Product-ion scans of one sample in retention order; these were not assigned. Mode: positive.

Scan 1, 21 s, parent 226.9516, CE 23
52.344,77.7 53.791,84.3 54.930,81.8 72.557,93.9 73.201,100.0 82.448,76.3 102.003,90.4 128.403,90.1 156.415,84.8 165.606,98.2 207.488,91.7

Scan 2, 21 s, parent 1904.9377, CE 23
228.274,81.8 267.168,72.6 287.126,87.0 1036.285,82.1 1330.348,100.0 1665.525,77.0

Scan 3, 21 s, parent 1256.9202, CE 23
178.852,97.0 201.204,95.6 245.140,100.0 275.855,96.8

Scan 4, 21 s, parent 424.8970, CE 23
55.070,100.0 66.953,80.6 75.029,81.1 158.912,76.0 183.224,88.5 221.785,81.2 300.725,75.7 347.407,77.5 380.953,81.2

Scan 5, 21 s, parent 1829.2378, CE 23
270.956,98.1 357.260,89.9 1398.875,100.0

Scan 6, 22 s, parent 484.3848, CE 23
243.889,77.8 249.908,100.0 261.289,79.3 370.847,72.8

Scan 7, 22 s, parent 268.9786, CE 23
112.139,99.3 200.889,88.8 201.200,87.3 213.098,91.1 268.978,100.0

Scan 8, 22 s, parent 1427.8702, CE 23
158.665,67.7 164.639,73.8 172.623,73.0 252.911,75.3 1365.457,100.0

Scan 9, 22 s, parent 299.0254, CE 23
103.849,100.0 103.970,91.5 163.051,87.4

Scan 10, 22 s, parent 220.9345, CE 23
58.073,21.0 80.943,20.2 90.977,100.0 113.008,24.6 202.066,46.0 204.895,19.8 207.816,22.0

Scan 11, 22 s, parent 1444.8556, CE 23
282.012,90.3 360.355,85.4 420.898,84.7 647.626,87.1 691.880,78.8 899.977,93.5 1142.381,100.0 1234.248,89.5 1330.785,80.6

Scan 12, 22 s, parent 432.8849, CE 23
83.087,84.1 126.105,82.5 141.107,87.7 204.872,100.0 235.100,88.6 310.674,89.5

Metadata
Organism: Homo sapiens
MS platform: Thermo Orbitrap Exploris 240
Treatment: HCMV infection (TB40/E-GFP)
Time: 24 hours post infection
Material: cultured fibroblast cells
Strain: HFF-hTERT fibroblasts
This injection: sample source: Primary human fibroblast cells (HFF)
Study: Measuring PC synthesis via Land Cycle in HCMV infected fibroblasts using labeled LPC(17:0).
